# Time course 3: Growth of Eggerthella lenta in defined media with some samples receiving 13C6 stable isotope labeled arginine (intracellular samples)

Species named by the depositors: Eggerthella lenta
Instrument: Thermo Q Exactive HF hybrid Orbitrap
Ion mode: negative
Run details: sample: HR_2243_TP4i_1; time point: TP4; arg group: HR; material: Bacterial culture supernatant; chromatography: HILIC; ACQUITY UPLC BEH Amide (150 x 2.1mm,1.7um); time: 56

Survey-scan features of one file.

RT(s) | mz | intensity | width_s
560 | 196.8427 | 4.5e4 | 15
560 | 91.0051 | 3.9e4 | 14
560 | 391.9051 | 2.5e4 | 7
560 | 194.9274 | 2.0e4 | 4
561 | 98.9491 | 1.7e4 | 16
561 | 180.8829 | 1.3e4 | 13
561 | 198.8935 | 1.1e5 | 19
561 | 428.8569 | 1.8e4 | 14
561 | 668.8169 | 1.8e4 | 11
561 | 117.0422 | 1.8e4 | 29
561 | 156.0303 | 1.6e4 | 9
562 | 510.8597 | 1.9e5 | 19
562 | 194.9980 | 1.5e5 | 3
562 | 91.0202 | 5.2e4 | 8
562 | 392.8493 | 3.1e4 | 17
562 | 439.8180 | 2.4e4 | 11
562 | 334.8801 | 2.4e4 | 14
562 | 642.7746 | 2.1e4 | 8
562 | 586.8081 | 1.4e4 | 4
563 | 102.0197 | 1.5e5 | 91
563 | 357.8358 | 2.9e4 | 12
563 | 123.0088 | 1.5e4 | 16
563 | 160.0824 | 1.4e4 | 6
563 | 243.8636 | 2.9e4 | 14
563 | 826.7741 | 1.6e4 | 10
564 | 455.8128 | 1.6e4 | 15
565 | 254.9136 | 2.8e4 | 14
565 | 154.9751 | 2.3e4 | 4
565 | 348.8436 | 1.8e4 | 12
565 | 74.0248 | 1.5e4 | 12
565 | 274.8726 | 1.3e4 | 7
565 | 130.0510 | 1.5e5 | 9
565 | 444.8201 | 1.2e5 | 23
565 | 296.8203 | 9.3e4 | 12
565 | 335.8748 | 6.7e4 | 12
565 | 630.8191 | 4.6e4 | 17
565 | 196.9450 | 4.2e4 | 16
565 | 446.8208 | 3.1e4 | 22
565 | 193.9079 | 2.4e4 | 8
565 | 296.8715 | 1.7e4 | 12
565 | 619.8278 | 1.5e4 | 6
565 | 186.9651 | 1.5e4 | 8
566 | 289.8693 | 5.4e4 | 10
566 | 259.8586 | 5.3e4 | 12
566 | 387.8466 | 4.9e4 | 11
566 | 390.8712 | 4.7e4 | 13
566 | 118.9267 | 1.7e4 | 8
566 | 193.0700 | 1.5e4 | 10
566 | 646.7881 | 1.4e4 | 9
566 | 314.8951 | 1.3e4 | 4
567 | 179.1247 | 1.3e5 | 4
567 | 210.9626 | 8.9e4 | 11
567 | 467.0354 | 3.6e4 | 4
567 | 565.0128 | 2.7e4 | 4
567 | 88.9881 | 2.4e4 | 13
567 | 271.0817 | 2.3e4 | 4
567 | 414.8873 | 2.0e4 | 15
567 | 217.8541 | 1.9e4 | 10
567 | 131.0826 | 1.8e4 | 4
568 | 132.8679 | 4.6e4 | 9
568 | 134.8947 | 4.4e4 | 11
568 | 238.8978 | 2.9e4 | 8
568 | 189.9405 | 1.6e4 | 10
568 | 136.8630 | 1.4e4 | 7
568 | 161.9137 | 6.6e4 | 9
568 | 337.8236 | 1.8e4 | 11
568 | 212.0184 | 1.6e4 | 50
568 | 277.8692 | 1.5e4 | 8
568 | 249.9424 | 1.5e4 | 11
569 | 233.9302 | 6.9e4 | 10
569 | 231.8662 | 2.9e4 | 11
569 | 297.8204 | 2.4e4 | 11
569 | 662.7570 | 1.8e4 | 13
569 | 414.8312 | 1.5e4 | 10
570 | 216.8539 | 6.8e4 | 11
570 | 188.9418 | 5.9e4 | 9
570 | 179.8922 | 2.8e4 | 8
570 | 728.7962 | 2.5e4 | 19
570 | 231.9448 | 1.9e4 | 8
570 | 215.8689 | 1.7e4 | 8
570 | 142.9443 | 1.3e4 | 11
570 | 564.7791 | 3.8e4 | 12
570 | 309.1515 | 3.6e4 | 4
570 | 134.8652 | 2.8e4 | 11
570 | 136.8917 | 1.5e4 | 11
571 | 91.0081 | 1.9e4 | 5
571 | 308.1481 | 1.4e4 | 3
572 | 229.9374 | 1.5e5 | 10
572 | 233.9361 | 5.8e4 | 12
572 | 252.0393 | 4.8e4 | 14
572 | 248.9221 | 4.1e4 | 6
572 | 330.8799 | 1.5e4 | 20
572 | 652.8012 | 1.3e4 | 12
573 | 133.0335 | 7.1e4 | 3
573 | 532.8420 | 6.2e4 | 14
573 | 346.8430 | 5.9e4 | 18
573 | 116.9050 | 2.3e4 | 5
573 | 130.0510 | 1.5e5 | 4
573 | 131.0823 | 1.2e5 | 3
573 | 146.0459 | 9.6e4 | 10
